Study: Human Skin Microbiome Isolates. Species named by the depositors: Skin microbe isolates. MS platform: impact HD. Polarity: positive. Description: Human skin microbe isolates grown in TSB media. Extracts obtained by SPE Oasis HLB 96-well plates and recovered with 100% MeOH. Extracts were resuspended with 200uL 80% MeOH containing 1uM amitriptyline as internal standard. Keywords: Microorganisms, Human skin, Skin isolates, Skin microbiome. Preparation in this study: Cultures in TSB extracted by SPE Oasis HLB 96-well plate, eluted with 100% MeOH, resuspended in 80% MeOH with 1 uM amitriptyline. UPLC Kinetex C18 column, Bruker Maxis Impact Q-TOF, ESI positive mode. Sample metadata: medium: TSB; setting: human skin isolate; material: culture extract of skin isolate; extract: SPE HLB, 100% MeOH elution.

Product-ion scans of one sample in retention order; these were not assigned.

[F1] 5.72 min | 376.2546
dominant (30-100%): 119.057 / 145.076 / 159.093. intermediate (10-30%): 86.027 / 117.041 / 131.060 / 146.080. minor (0-10%): 91.022 / 118.047 / 120.060 / 129.043 / 130.974 / 133.003 / 133.073 / 143.060 / 160.097 / 185.108 / 197.094 / 204.155 / 358.183 / 376.254.

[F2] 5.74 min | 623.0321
dominant (30-100%): 477.985 / 540.004 / 558.015 / 623.032. intermediate (10-30%): 331.943 / 351.952 / 393.964 / 413.969 / 415.967 / 455.983 / 475.991. minor (0-10%): 125.964 / 269.923 / 274.920 / 287.934 / 289.931 / 290.914 / 291.926 / 311.937 / 329.947 / 333.938 / 353.945 / 373.954 / 391.968 / 395.959 / 457.978 / 478.984 / 541.005.

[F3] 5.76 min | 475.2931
dominant (30-100%): 251.030 / 307.097 / 363.162. intermediate (10-30%): 252.036 / 308.099 / 364.170. minor (0-10%): 147.091 / 325.108.

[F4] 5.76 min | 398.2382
dominant (30-100%): 398.239. intermediate (10-30%): 154.918 / 172.929 / 340.344. minor (0-10%): 174.991.

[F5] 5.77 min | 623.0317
dominant (30-100%): 477.985 / 540.004 / 558.014 / 623.031. intermediate (10-30%): 331.943 / 351.950 / 393.963 / 413.969 / 415.966 / 455.982 / 475.988. minor (0-10%): 125.964 / 269.922 / 274.917 / 287.935 / 289.931 / 290.913 / 291.926 / 309.940 / 311.935 / 329.948 / 349.955 / 353.945 / 373.956 / 391.967 / 395.960 / 457.977 / 541.006.

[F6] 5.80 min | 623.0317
dominant (30-100%): 477.985 / 540.003 / 558.014 / 623.031. intermediate (10-30%): 331.942 / 393.964 / 413.971 / 415.965 / 455.982 / 475.989. minor (0-10%): 125.964 / 269.924 / 287.934 / 289.930 / 290.913 / 291.926 / 329.948 / 333.938 / 351.951 / 352.933 / 353.946 / 373.957 / 395.959 / 457.978 / 478.981 / 541.005.

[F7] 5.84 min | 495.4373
dominant (30-100%): 109.070 / 251.032 / 307.094 / 363.162 / 441.210 / 442.216 / 495.433. intermediate (10-30%): 71.051 / 81.035 / 95.054 / 97.067 / 123.089 / 124.091 / 252.033 / 267.027 / 269.027 / 308.105 / 323.135 / 325.091 / 364.161 / 385.147 / 419.234.

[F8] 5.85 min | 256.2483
dominant (30-100%): 256.248. intermediate (10-30%): 88.043. minor (0-10%): 74.025 / 85.069 / 102.060 / 116.080 / 130.096 / 130.974 / 144.112 / 148.987 / 149.107 / 158.130 / 186.164.

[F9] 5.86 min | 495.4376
dominant (30-100%): 109.071 / 251.030 / 307.096 / 363.162 / 441.211 / 442.212 / 495.438. intermediate (10-30%): 81.037 / 95.053 / 123.089 / 155.057 / 308.100 / 325.092 / 364.163 / 386.151.

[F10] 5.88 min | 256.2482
dominant (30-100%): 256.247. intermediate (10-30%): 88.044. minor (0-10%): 74.025 / 81.036 / 100.045 / 102.060 / 116.080 / 130.094 / 144.115.

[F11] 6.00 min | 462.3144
dominant (30-100%): 462.313. minor (0-10%): 171.114 / 225.027 / 299.050 / 350.188.

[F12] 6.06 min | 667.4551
dominant (30-100%): 495.437 / 496.440. intermediate (10-30%): 109.072 / 283.251 / 311.281. minor (0-10%): 81.034 / 85.068 / 95.053 / 97.070 / 111.088 / 123.089 / 137.106 / 271.212 / 299.247 / 300.249 / 497.442 / 523.465.

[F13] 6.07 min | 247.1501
dominant (30-100%): 120.052 / 124.059 / 148.063 / 154.049. intermediate (10-30%): 98.028 / 165.090. minor (0-10%): 83.026 / 91.024 / 107.031.

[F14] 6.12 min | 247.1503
dominant (30-100%): 120.052 / 124.059. intermediate (10-30%): 70.028 / 98.028 / 125.061 / 148.062 / 154.048. minor (0-10%): 103.023 / 107.032 / 165.089.

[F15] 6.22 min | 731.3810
dominant (30-100%): 731.383. intermediate (10-30%): 299.247 / 433.226. minor (0-10%): 162.052 / 194.988 / 195.065 / 313.266 / 419.214 / 434.229 / 495.451 / 519.255 / 520.299 / 675.324 / 714.375 / 715.378 / 716.370.

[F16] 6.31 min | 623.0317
dominant (30-100%): 477.985 / 540.003 / 558.015 / 623.031. intermediate (10-30%): 331.944 / 351.950 / 393.963 / 413.971 / 415.965 / 455.983 / 475.990. minor (0-10%): 125.964 / 269.924 / 274.919 / 287.934 / 289.930 / 290.915 / 291.925 / 311.936 / 329.947 / 333.940 / 353.945 / 373.955 / 395.960 / 411.976 / 457.979 / 478.985 / 541.005.

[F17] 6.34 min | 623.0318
dominant (30-100%): 477.985 / 540.004 / 558.016 / 623.032. intermediate (10-30%): 331.943 / 351.950 / 393.963 / 413.970 / 415.966 / 455.983 / 475.989 / 541.007. minor (0-10%): 125.964 / 269.923 / 274.918 / 287.934 / 289.931 / 290.915 / 291.927 / 311.936 / 329.947 / 333.939 / 352.936 / 353.946 / 373.955 / 395.958 / 457.978 / 478.981.

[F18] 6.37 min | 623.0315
dominant (30-100%): 477.986 / 540.004 / 558.015 / 623.032. intermediate (10-30%): 331.943 / 393.963 / 413.971 / 415.965 / 455.983 / 475.990. minor (0-10%): 125.964 / 248.964 / 269.922 / 287.934 / 289.929 / 290.915 / 291.926 / 311.936 / 329.949 / 333.938 / 351.951 / 352.935 / 353.946 / 373.956 / 395.958 / 411.974 / 457.977 / 541.007.

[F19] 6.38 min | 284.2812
dominant (30-100%): 284.281. intermediate (10-30%): 102.061. minor (0-10%): 74.025 / 83.052 / 88.045 / 95.053 / 100.044 / 111.086 / 116.081 / 121.073 / 186.165.

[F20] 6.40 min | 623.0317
dominant (30-100%): 477.985 / 540.004 / 558.014 / 623.031. intermediate (10-30%): 331.943 / 393.963 / 413.970 / 415.967 / 455.982 / 475.989. minor (0-10%): 125.963 / 269.922 / 287.934 / 289.930 / 290.915 / 291.926 / 311.937 / 329.948 / 333.939 / 349.955 / 351.950 / 353.947 / 373.955 / 391.966 / 395.960 / 457.980 / 478.982 / 541.004.

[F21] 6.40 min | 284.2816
dominant (30-100%): 284.282. intermediate (10-30%): 88.042 / 102.060. minor (0-10%): 83.051 / 95.054 / 114.060 / 116.078 / 149.108.

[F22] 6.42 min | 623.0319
dominant (30-100%): 477.985 / 540.004 / 558.015 / 623.032. intermediate (10-30%): 331.944 / 393.963 / 413.970 / 415.966 / 455.983 / 475.989. minor (0-10%): 125.964 / 269.923 / 287.935 / 289.931 / 290.914 / 291.925 / 309.940 / 311.937 / 329.946 / 333.939 / 351.951 / 353.945 / 373.957 / 391.967 / 395.958 / 457.977 / 541.005 / 559.016.

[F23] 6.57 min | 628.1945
dominant (30-100%): 223.046 / 284.996 / 299.049 / 355.061 / 356.062 / 359.018. intermediate (10-30%): 167.033 / 224.046 / 225.024 / 266.984 / 281.039 / 285.998 / 300.047 / 357.058 / 371.090. minor (0-10%): 73.011 / 207.012 / 286.994 / 297.071 / 301.048 / 303.007 / 341.010 / 358.060 / 360.023 / 361.014 / 373.080 / 429.082 / 625.033.

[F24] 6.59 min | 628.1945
dominant (30-100%): 223.046 / 225.026 / 284.995 / 299.049 / 355.060 / 356.060. intermediate (10-30%): 266.983 / 281.037 / 285.996 / 300.048 / 357.061 / 359.019 / 360.015 / 371.091. minor (0-10%): 73.012 / 149.019 / 207.014 / 224.047 / 286.995 / 303.008 / 341.009 / 342.008 / 358.057 / 361.018 / 372.095 / 429.081 / 625.032 / 625.281.

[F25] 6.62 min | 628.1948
dominant (30-100%): 223.045 / 225.025 / 284.997 / 299.049 / 355.059 / 356.061. intermediate (10-30%): 149.021 / 266.985 / 281.041 / 285.998 / 300.050 / 357.057 / 359.019 / 360.022 / 371.093 / 625.040. minor (0-10%): 73.012 / 167.032 / 207.008 / 224.047 / 226.029 / 282.037 / 286.997 / 301.045 / 303.009 / 341.007 / 361.017 / 626.035.

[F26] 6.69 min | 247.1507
dominant (30-100%): 124.059 / 148.061. intermediate (10-30%): 120.053 / 154.049 / 165.090. minor (0-10%): 70.030 / 98.029 / 103.023 / 107.031 / 125.062 / 153.037.

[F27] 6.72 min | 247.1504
dominant (30-100%): 124.059. intermediate (10-30%): 120.054 / 148.063 / 165.092. minor (0-10%): 65.997 / 70.028 / 107.028 / 125.060 / 154.050.

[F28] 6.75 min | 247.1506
dominant (30-100%): 124.059. intermediate (10-30%): 120.052 / 148.062 / 165.090. minor (0-10%): 83.025 / 98.030 / 107.031 / 125.061 / 154.049.

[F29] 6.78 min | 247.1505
dominant (30-100%): 124.059 / 148.062. intermediate (10-30%): 107.030 / 120.053. minor (0-10%): 98.026 / 103.023 / 125.061 / 149.061 / 154.049 / 165.089 / 172.089.

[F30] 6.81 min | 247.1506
dominant (30-100%): 124.059. intermediate (10-30%): 107.030 / 120.053 / 148.062. minor (0-10%): 83.026 / 98.029 / 103.023 / 125.062 / 154.049 / 165.089 / 172.092.

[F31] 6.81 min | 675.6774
dominant (30-100%): 338.330 / 537.484. intermediate (10-30%): 83.051 / 95.053 / 109.071 / 111.087 / 123.089 / 145.025 / 194.980 / 211.188 / 268.252 / 299.243 / 303.292 / 321.306 / 339.334 / 369.252 / 509.451 / 538.489. minor (0-10%): 85.068 / 97.068 / 127.011 / 135.089 / 137.106 / 207.193 / 239.222 / 285.228 / 322.304 / 387.262.

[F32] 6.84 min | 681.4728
dominant (30-100%): 509.453 / 510.456. intermediate (10-30%): 311.284 / 537.484 / 538.488. minor (0-10%): 95.054 / 97.069 / 109.072 / 111.086 / 123.088 / 137.107 / 211.187 / 285.229 / 297.266 / 299.245 / 495.435 / 511.459.

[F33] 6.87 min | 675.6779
dominant (30-100%): 338.332 / 339.335 / 509.457 / 537.487 / 538.487. intermediate (10-30%): 81.036 / 95.054 / 97.069 / 109.072 / 111.087 / 114.063 / 123.090 / 128.081 / 137.106 / 149.108 / 194.982 / 268.250 / 282.268 / 285.229 / 303.287 / 321.302 / 322.307 / 369.253. minor (0-10%): 83.052 / 135.090 / 239.220 / 240.220 / 304.296.

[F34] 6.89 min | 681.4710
dominant (30-100%): 509.453 / 510.456. intermediate (10-30%): 537.484. minor (0-10%): 81.036 / 85.067 / 95.054 / 109.071 / 111.086 / 123.089 / 137.106 / 211.186 / 285.227 / 297.267 / 299.245 / 311.284 / 398.357 / 495.438 / 511.464 / 538.487.

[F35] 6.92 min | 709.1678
dominant (30-100%): 707.171 / 709.170. intermediate (10-30%): 194.982 / 299.246 / 313.260 / 537.483. minor (0-10%): 196.987 / 300.248 / 357.062 / 361.019 / 535.468 / 538.486 / 551.327 / 707.370.

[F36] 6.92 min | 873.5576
dominant (30-100%): 873.558. intermediate (10-30%): 194.982. minor (0-10%): 109.074 / 495.436 / 509.456 / 510.457 / 703.456 / 704.451 / 705.469 / 707.175 / 725.441.

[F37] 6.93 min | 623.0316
dominant (30-100%): 477.985 / 540.004 / 558.014 / 623.032. intermediate (10-30%): 331.944 / 393.963 / 413.970 / 415.965 / 455.982 / 475.990. minor (0-10%): 269.922 / 274.919 / 287.934 / 289.930 / 290.914 / 291.926 / 309.940 / 311.936 / 329.947 / 333.938 / 351.951 / 353.946 / 373.954 / 395.959 / 411.974 / 457.979 / 478.982 / 541.005.

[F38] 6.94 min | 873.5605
dominant (30-100%): 873.559. minor (0-10%): 194.983 / 195.989 / 509.453 / 510.448 / 703.451 / 704.460 / 725.435 / 726.432.

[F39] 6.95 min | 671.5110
dominant (30-100%): 283.249 / 311.283. intermediate (10-30%): 108.997 / 109.070 / 284.254 / 285.231 / 312.286 / 355.237 / 369.251 / 496.439 / 497.443 / 668.616 / 669.619. minor (0-10%): 95.057 / 137.106 / 194.983 / 201.053 / 299.050 / 299.247 / 313.226 / 327.241 / 357.059 / 359.016 / 360.023 / 361.018 / 495.428 / 573.484 / 671.518.

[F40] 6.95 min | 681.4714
dominant (30-100%): 509.453 / 510.457. intermediate (10-30%): 537.484. minor (0-10%): 81.035 / 95.053 / 109.072 / 111.089 / 123.089 / 137.106 / 211.185 / 225.202 / 285.228 / 297.265 / 299.247 / 311.282 / 312.285 / 495.439 / 511.454 / 538.488.

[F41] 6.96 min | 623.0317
dominant (30-100%): 477.985 / 540.004 / 558.014 / 623.032. intermediate (10-30%): 331.943 / 393.963 / 413.970 / 415.966 / 455.982 / 475.990. minor (0-10%): 125.964 / 269.923 / 274.918 / 287.935 / 289.931 / 290.915 / 291.927 / 311.936 / 329.946 / 333.941 / 351.951 / 352.934 / 353.946 / 373.958 / 391.967 / 395.958 / 457.978 / 541.007.

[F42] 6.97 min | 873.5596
dominant (30-100%): 873.559. intermediate (10-30%): 194.984 / 703.453. minor (0-10%): 195.987 / 198.956 / 211.188 / 236.931 / 509.452 / 510.458 / 537.483 / 704.463 / 705.469 / 711.409 / 725.433 / 726.433.

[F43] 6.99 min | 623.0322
dominant (30-100%): 477.985 / 540.005 / 558.015 / 623.031. intermediate (10-30%): 331.944 / 393.963 / 413.970 / 415.966 / 455.983 / 475.990. minor (0-10%): 125.964 / 269.922 / 274.918 / 287.935 / 289.931 / 290.914 / 291.927 / 311.935 / 329.948 / 333.939 / 349.955 / 351.950 / 353.947 / 373.956 / 395.957 / 457.978 / 478.981 / 541.006.

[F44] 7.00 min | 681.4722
dominant (30-100%): 509.454 / 510.457. intermediate (10-30%): 537.482. minor (0-10%): 83.052 / 95.054 / 97.071 / 109.071 / 111.088 / 123.088 / 137.106 / 211.186 / 285.228 / 297.267 / 299.246 / 311.283 / 312.288 / 511.459 / 538.492.

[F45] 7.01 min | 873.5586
dominant (30-100%): 873.557. intermediate (10-30%): 194.983. minor (0-10%): 162.886 / 198.955 / 496.432 / 509.454 / 510.455 / 579.532 / 703.453 / 704.456 / 725.440 / 726.445 / 870.705.

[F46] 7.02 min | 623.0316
dominant (30-100%): 477.984 / 540.003 / 558.015 / 623.032. intermediate (10-30%): 331.943 / 393.963 / 413.970 / 415.966 / 455.981 / 475.988. minor (0-10%): 125.964 / 247.916 / 269.923 / 287.934 / 289.930 / 290.914 / 291.924 / 309.940 / 329.946 / 333.940 / 351.950 / 353.946 / 373.954 / 395.959 / 457.978 / 478.982 / 541.006 / 559.017.

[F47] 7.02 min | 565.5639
dominant (30-100%): 282.265 / 310.299. intermediate (10-30%): 281.279 / 283.268 / 299.291 / 300.295 / 309.314 / 311.305 / 327.327. minor (0-10%): 284.272 / 312.304 / 328.330 / 565.562.

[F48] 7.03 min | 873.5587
dominant (30-100%): 194.983 / 873.559. intermediate (10-30%): 509.454 / 703.457. minor (0-10%): 284.800 / 495.443 / 510.462 / 531.448 / 704.458 / 725.430 / 726.440.

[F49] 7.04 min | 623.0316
dominant (30-100%): 477.985 / 540.004 / 558.015 / 623.031. intermediate (10-30%): 331.943 / 351.950 / 393.963 / 413.970 / 415.966 / 455.982 / 475.989. minor (0-10%): 125.964 / 269.923 / 287.934 / 289.930 / 290.915 / 291.925 / 309.939 / 311.935 / 329.947 / 333.939 / 353.946 / 373.956 / 395.957 / 411.976 / 457.979 / 478.982 / 541.006.

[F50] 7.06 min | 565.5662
dominant (30-100%): 282.265 / 310.298. intermediate (10-30%): 281.282 / 283.270 / 299.292 / 309.314 / 311.302 / 327.325. minor (0-10%): 284.281 / 300.295 / 328.326 / 565.559.

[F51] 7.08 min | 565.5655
dominant (30-100%): 282.265 / 310.299. intermediate (10-30%): 281.283 / 283.268 / 299.292 / 309.315 / 311.302 / 327.326. minor (0-10%): 300.295 / 328.332 / 565.563.
